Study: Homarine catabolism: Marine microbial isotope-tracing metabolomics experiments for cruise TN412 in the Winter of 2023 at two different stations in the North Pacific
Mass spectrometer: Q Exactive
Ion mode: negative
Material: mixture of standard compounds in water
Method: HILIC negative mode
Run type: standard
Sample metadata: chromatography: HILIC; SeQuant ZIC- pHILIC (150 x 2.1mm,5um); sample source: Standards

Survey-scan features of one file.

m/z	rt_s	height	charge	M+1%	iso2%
134.035	966	1.1e5	-	-	-
95.024	966	1.0e5	-	-	-
121.051	966	9.2e4	-	-	-
111.055	966	6.6e4	-	-	-
261.913	968	4.8e4	-	-	-
134.960	971	4.4e4	-	-	-
240.871	975	6.7e4	-	-	-
238.870	975	6.6e4	-	-	-
237.871	975	5.8e4	-	-	-
61.002	978	2.4e5	-	-	-
61.017	984	3.6e5	-	-	-
130.040	984	6.4e4	-	-	-
211.912	984	6.3e4	-	-	-
159.067	984	5.4e4	-	-	-
166.952	984	5.0e4	-	-	-
109.040	985	3.4e5	-	-	-
107.035	985	2.9e5	-	-	-
132.056	985	2.5e5	-	-	-
91.029	985	2.3e5	-	-	-
145.051	985	1.4e5	-	-	-
214.081	985	1.4e5	-	-	-
68.013	985	1.3e5	-	-	-
105.045	985	1.2e5	-	-	-
92.024	985	1.0e5	-	-	-
121.051	985	1.0e5	-	-	-
136.051	985	9.7e4	-	-	-
123.055	985	9.3e4	-	-	-
118.040	985	8.7e4	-	-	-
131.035	985	8.3e4	-	-	-
120.056	985	8.2e4	-	-	-
134.035	985	8.1e4	-	-	-
163.062	985	8.0e4	-	-	-
171.067	985	7.8e4	-	-	-
122.035	985	7.8e4	-	-	-
148.051	985	7.4e4	-	-	-
133.051	985	6.5e4	-	-	-
157.051	985	6.1e4	-	-	-
124.051	985	5.9e4	-	-	-
186.078	985	5.5e4	-	-	-
90.009	985	5.2e4	-	-	-
150.066	985	5.1e4	-	-	-
241.923	985	5.0e4	-	-	-
93.008	985	4.7e4	-	-	-
275.891	985	4.7e4	-	-	-
212.132	985	4.6e4	-	-	-
82.029	986	1.0e5	-	-	-
81.045	986	8.5e4	-	-	-
107.024	986	7.7e4	-	-	-
71.013	986	5.6e4	-	-	-
212.017	987	4.8e4	-	-	-
61.001	988	2.5e5	-	-	-
123.055	992	4.4e4	-	-	-
102.055	994	4.4e4	-	-	-
157.011	995	4.4e4	-	-	-
129.018	999	7.7e4	-	-	-
61.027	999	6.8e4	-	-	-
61.017	1000	2.3e5	-	-	-
220.945	1000	4.8e4	-	-	-
214.081	1001	1.2e5	-	-	-
61.003	1002	6.6e4	-	-	-
118.926	1003	6.5e4	-	-	-
131.082	1005	1.2e5	-	-	-
161.092	1006	1.1e5	-	-	-
121.051	1010	4.5e4	-	-	-
61.001	1012	2.1e5	-	-	-
271.901	1013	4.7e4	-	-	-
61.017	1016	2.3e5	-	-	-
61.027	1017	7.0e4	-	-	-
107.035	1019	1.4e5	-	-	-
134.035	1019	4.8e4	-	-	-
61.027	1021	5.5e4	-	-	-
241.923	1021	5.4e4	-	-	-
61.003	1022	4.6e4	-	-	-
109.040	1029	2.2e5	-	-	-
68.013	1029	1.2e5	-	-	-
136.051	1029	8.9e4	-	-	-
92.024	1029	7.4e4	-	-	-
120.056	1029	7.2e4	-	-	-
82.029	1029	6.8e4	-	-	-
150.067	1029	5.0e4	-	-	-
148.051	1029	4.4e4	-	-	-
107.035	1030	1.7e5	-	-	-
132.056	1030	1.0e5	-	-	-
145.051	1030	6.3e4	-	-	-
134.035	1030	5.8e4	-	-	-
118.040	1030	4.7e4	-	-	-
95.024	1031	4.6e4	-	-	-
117.928	1032	2.1e5	-	-	-
210.059	1032	8.1e4	-	-	-
237.124	1032	5.0e4	-	-	-
61.001	1033	3.7e5	-	-	-
141.001	1033	9.4e4	-	-	-
212.017	1036	4.8e4	-	-	-
61.017	1037	3.6e5	-	-	-
61.017	1039	3.3e5	-	-	-
194.906	1042	1.2e5	-	-	-
114.933	1044	9.7e4	-	-	-
220.945	1044	4.4e4	-	-	-
241.923	1046	5.8e4	-	-	-
61.017	1048	2.0e5	-	-	-
283.638	1048	4.5e4	-	-	-
211.912	1048	4.4e4	-	-	-
61.017	1049	2.3e5	-	-	-
61.027	1049	6.5e4	-	-	-
148.112	1050	4.6e4	-	-	-
99.925	1052	8.4e4	-	-	-
164.939	1055	4.6e4	-	-	-
76.990	1057	4.0e5	-	-	-
115.075	1057	2.0e5	-	-	-
76.990	1061	4.3e5	-	-	-
120.056	1061	4.4e4	-	-	-
61.036	1062	6.6e4	-	-	-
92.024	1062	4.7e4	-	-	-
166.952	1064	6.2e4	-	-	-
262.912	1066	4.4e4	-	-	-
61.027	1073	7.1e4	-	-	-
145.051	1075	6.3e4	-	-	-
118.040	1075	4.9e4	-	-	-
107.035	1076	1.7e5	-	-	-
214.080	1076	1.5e5	-	-	-
132.056	1076	9.3e4	-	-	-
263.912	1076	5.6e4	-	-	-
100.039	1076	4.5e4	-	-	-
112.936	1077	4.6e5	-	-	-
101.060	1077	1.5e5	-	-	-
76.990	1081	4.7e5	-	-	-
211.912	1082	5.0e4	-	-	-
61.017	1083	2.1e5	-	-	-
133.984	1084	2.0e5	-	-	-
241.923	1085	5.1e4	-	-	-
101.023	1086	5.1e5	-	-	-
61.036	1086	4.9e4	-	-	-
214.080	1088	1.4e5	-	-	-
136.051	1088	6.1e4	-	-	-
171.138	1089	4.6e4	-	-	-
271.901	1092	4.4e4	-	-	-
135.944	1093	4.5e5	-	-	-
117.091	1094	6.3e4	-	-	-
61.004	1094	4.7e4	-	-	-
134.035	1095	5.5e4	-	-	-
124.051	1095	5.2e4	-	-	-
212.132	1095	4.9e4	-	-	-
121.051	1095	4.6e4	-	-	-
188.954	1095	4.5e4	-	-	-
61.001	1096	3.7e5	-	-	-
184.937	1096	8.5e4	-	-	-
131.035	1096	4.4e4	-	-	-
261.913	1097	6.7e4	2	42	-
122.035	1097	4.9e4	-	-	-
81.045	1097	4.6e4	-	-	-
148.112	1097	4.6e4	-	-	-
137.940	1098	1.9e5	-	-	-
211.912	1098	5.0e4	-	-	-
61.017	1099	3.4e5	-	-	-
141.001	1102	9.1e4	-	-	-
264.911	1102	5.4e4	-	-	-
180.958	1102	5.1e4	-	-	-
134.035	1106	5.0e4	-	-	-
109.941	1107	4.8e4	-	-	-
61.027	1109	6.7e4	-	-	-
107.043	1109	4.5e4	-	-	-
121.051	1111	5.0e4	-	-	-
140.965	1112	1.4e5	-	-	-
214.081	1112	1.4e5	-	-	-
214.933	1112	5.0e4	-	-	-
262.902	1114	5.7e4	-	-	-
61.004	1114	5.2e4	-	-	-
215.009	1114	4.4e4	-	-	-
61.001	1118	3.0e5	-	-	-
262.912	1119	4.5e4	-	-	-
150.066	1120	4.5e4	-	-	-
107.035	1122	2.6e5	-	-	-
145.051	1122	1.2e5	-	-	-
93.008	1122	5.6e4	-	-	-
107.024	1122	5.3e4	-	-	-
110.035	1122	4.7e4	-	-	-
130.040	1122	4.5e4	-	-	-
171.067	1122	4.3e4	-	-	-
145.097	1123	1.1e5	-	-	-
61.036	1123	7.1e4	-	-	-
214.080	1125	1.4e5	-	-	-
264.413	1127	4.6e4	-	-	-
61.027	1130	6.0e4	-	-	-
61.017	1134	3.0e5	-	-	-
90.009	1134	5.3e4	-	-	-
118.040	1134	4.9e4	-	-	-
143.107	1137	1.3e5	-	-	-
61.036	1139	6.5e4	-	-	-
261.913	1141	4.6e4	-	-	-
167.927	1144	5.3e4	-	-	-
196.923	1144	4.9e4	-	-	-
204.911	1145	6.4e4	-	-	-
300.854	1146	5.0e4	-	-	-
214.082	1147	1.1e5	-	-	-
158.925	1147	4.5e5	-	-	-
78.958	1147	2.0e5	-	-	-
61.115	1147	1.5e5	-	-	-
139.432	1147	5.0e4	-	-	-
138.931	1148	2.0e5	-	-	-
61.027	1148	7.6e4	-	-	-
260.861	1148	6.5e4	-	-	-
107.035	1149	2.3e5	-	-	-
65.013	1149	1.4e5	-	-	-
145.051	1149	1.1e5	-	-	-
82.029	1149	1.0e5	-	-	-
81.045	1149	9.0e4	-	-	-
110.035	1149	7.0e4	-	-	-
95.024	1149	6.6e4	-	-	-
121.051	1149	6.4e4	-	-	-
187.930	1152	5.0e4	-	-	-
61.002	1154	1.2e5	-	-	-
166.952	1154	4.6e4	-	-	-
211.912	1156	5.0e4	-	-	-
76.990	1158	4.6e5	-	-	-
214.081	1159	1.3e5	-	-	-
220.945	1159	4.5e4	-	-	-
109.040	1159	4.1e5	-	-	-
107.035	1159	3.7e5	-	-	-
61.017	1159	3.4e5	-	-	-
91.029	1159	3.0e5	-	-	-
68.013	1159	2.2e5	-	-	-
132.056	1159	2.0e5	-	-	-
92.024	1159	1.9e5	-	-	-
105.045	1159	1.5e5	-	-	-
122.035	1159	1.4e5	-	-	-
120.056	1159	1.2e5	-	-	-
95.024	1159	1.0e5	-	-	-
121.051	1159	9.4e4	-	-	-
90.009	1159	7.6e4	-	-	-
89.023	1159	6.7e4	-	-	-
124.051	1159	6.1e4	-	-	-
61.001	1161	3.5e5	-	-	-
68.013	1166	3.7e5	-	-	-
82.029	1166	2.1e5	-	-	-
136.051	1166	1.9e5	-	-	-
66.008	1166	1.8e5	-	-	-
163.062	1166	1.5e5	-	-	-
125.035	1166	8.5e4	-	-	-
114.019	1166	6.3e4	-	-	-
161.046	1166	4.7e4	-	-	-
61.002	1168	1.4e5	-	-	-
76.990	1169	4.7e5	-	-	-
92.049	1169	1.1e5	-	-	-
131.082	1170	8.2e4	-	-	-
141.001	1170	8.1e4	-	-	-
135.982	1170	4.5e4	-	-	-
61.036	1171	5.7e4	-	-	-
117.928	1173	1.1e5	-	-	-
87.019	1173	4.4e4	-	-	-
173.104	1174	2.8e5	-	-	-
159.067	1174	9.1e4	-	-	-
250.922	1174	5.3e4	-	-	-
148.051	1175	1.7e5	-	-	-
131.035	1175	1.5e5	-	-	-
130.040	1175	1.3e5	-	-	-
93.008	1175	7.8e4	-	-	-
189.078	1175	5.0e4	-	-	-
91.029	1176	4.4e5	-	-	-
132.056	1176	3.6e5	-	-	-
120.056	1176	2.4e5	-	-	-
145.051	1176	1.8e5	-	-	-
105.045	1176	1.7e5	-	-	-
122.035	1176	1.7e5	-	-	-
121.051	1176	1.6e5	-	-	-
118.040	1176	1.6e5	-	-	-
90.009	1176	1.3e5	-	-	-
123.055	1176	1.3e5	-	-	-
171.067	1176	1.2e5	-	-	-
150.066	1176	1.0e5	-	-	-
175.062	1176	8.7e4	-	-	-
96.056	1176	6.9e4	-	-	-
186.078	1176	6.4e4	-	-	-
108.056	1176	5.5e4	-	-	-
160.051	1176	4.7e4	-	-	-
271.901	1180	4.5e4	-	-	-
61.002	1181	9.4e4	-	-	-
61.027	1181	7.0e4	-	-	-
61.004	1181	5.5e4	-	-	-
121.051	1184	1.6e5	-	-	-
119.024	1184	6.3e4	-	-	-
84.019	1184	5.8e4	-	-	-
141.001	1185	9.0e4	-	-	-
94.029	1186	5.4e4	-	-	-
146.071	1186	4.5e4	-	-	-
120.056	1186	1.8e5	-	-	-
134.035	1186	1.3e5	-	-	-
130.040	1186	1.2e5	-	-	-
133.051	1186	1.2e5	-	-	-
93.008	1186	9.5e4	-	-	-
187.062	1186	5.8e4	-	-	-
135.055	1186	4.5e4	-	-	-
133.040	1186	4.4e4	-	-	-
61.036	1188	5.3e4	-	-	-
82.029	1189	2.1e5	-	-	-
122.035	1189	2.0e5	-	-	-
145.051	1189	2.0e5	-	-	-
163.062	1189	1.6e5	-	-	-
107.024	1189	1.4e5	-	-	-
175.062	1189	1.1e5	-	-	-
124.051	1189	9.9e4	-	-	-
125.035	1189	9.4e4	-	-	-
138.066	1189	7.9e4	-	-	-
111.019	1189	7.4e4	-	-	-
152.046	1189	7.2e4	-	-	-
160.051	1189	6.7e4	-	-	-
149.046	1189	5.9e4	-	-	-
96.008	1189	5.3e4	-	-	-
100.039	1189	4.8e4	-	-	-
107.035	1190	5.0e5	-	-	-
65.013	1190	3.8e5	-	-	-
68.013	1190	3.5e5	-	-	-
92.024	1190	2.8e5	-	-	-
136.051	1190	2.2e5	-	-	-
95.024	1190	1.6e5	-	-	-
148.051	1190	1.6e5	-	-	-
81.045	1190	1.5e5	-	-	-
105.045	1190	1.5e5	-	-	-
110.035	1190	1.4e5	-	-	-
65.997	1190	1.3e5	-	-	-
150.066	1190	1.3e5	-	-	-
107.043	1190	1.2e5	-	-	-
111.055	1190	9.5e4	-	-	-
157.051	1190	8.6e4	-	-	-
113.035	1190	6.5e4	-	-	-
250.922	1190	5.5e4	-	-	-
84.008	1190	4.4e4	-	-	-
214.080	1191	1.5e5	-	-	-
61.027	1191	6.0e4	-	-	-
61.004	1195	5.3e4	-	-	-
108.019	1196	4.7e4	-	-	-
61.017	1198	1.4e5	-	-	-
261.913	1198	4.8e4	-	-	-
68.013	1198	2.5e5	-	-	-
92.024	1198	1.8e5	-	-	-
145.051	1198	1.4e5	-	-	-
61.017	1199	3.0e5	-	-	-
122.035	1199	1.6e5	-	-	-
90.009	1199	5.8e4	-	-	-
61.036	1200	5.6e4	-	-	-
61.001	1202	2.8e5	-	-	-
264.911	1204	6.0e4	-	-	-
179.941	1204	4.9e4	-	-	-
61.027	1205	6.1e4	-	-	-
76.990	1207	4.2e5	-	-	-
112.985	1211	7.4e4	-	-	-
108.019	1212	8.6e4	-	-	-
92.024	1212	3.8e5	-	-	-
136.051	1212	3.4e5	-	-	-
148.051	1212	3.3e5	-	-	-
105.045	1212	2.6e5	-	-	-
107.024	1212	2.5e5	-	-	-
122.035	1212	2.4e5	-	-	-
81.045	1212	2.2e5	-	-	-
163.062	1212	2.0e5	-	-	-
130.040	1212	1.9e5	-	-	-
131.035	1212	1.9e5	-	-	-
110.035	1212	1.8e5	-	-	-
133.051	1212	1.8e5	-	-	-
171.067	1212	1.6e5	-	-	-
121.040	1212	1.4e5	-	-	-
175.062	1212	1.3e5	-	-	-
149.046	1212	9.7e4	-	-	-
138.066	1212	8.3e4	-	-	-
137.035	1212	7.9e4	-	-	-
172.062	1212	7.4e4	-	-	-
177.078	1212	7.4e4	-	-	-
135.055	1212	5.9e4	-	-	-
100.039	1212	5.2e4	-	-	-
104.024	1212	4.7e4	-	-	-
65.013	1213	4.8e5	-	-	-
61.017	1213	2.7e5	-	-	-
189.078	1213	1.3e5	-	-	-
116.024	1213	9.8e4	-	-	-
186.078	1213	9.6e4	-	-	-
173.083	1213	5.5e4	-	-	-
139.050	1213	5.3e4	-	-	-
94.979	1215	5.1e5	-	-	-
76.990	1216	4.1e5	-	-	-
145.051	1216	3.5e5	-	-	-
82.029	1216	3.4e5	-	-	-
120.056	1216	3.3e5	-	-	-
95.024	1216	2.2e5	-	-	-
90.009	1216	2.0e5	-	-	-
107.043	1216	2.0e5	-	-	-
124.051	1216	2.0e5	-	-	-
159.067	1216	1.8e5	-	-	-
97.040	1216	1.7e5	-	-	-
61.115	1216	1.5e5	-	-	-
160.051	1216	1.2e5	-	-	-
111.019	1216	1.1e5	-	-	-
96.056	1216	1.1e5	-	-	-
144.056	1216	1.1e5	-	-	-
146.072	1216	1.1e5	-	-	-
152.046	1216	1.0e5	-	-	-
89.013	1216	9.2e4	-	-	-
164.046	1216	8.7e4	-	-	-
202.073	1216	6.6e4	-	-	-
120.019	1216	5.7e4	-	-	-
138.030	1216	5.6e4	-	-	-
108.056	1216	5.4e4	-	-	-
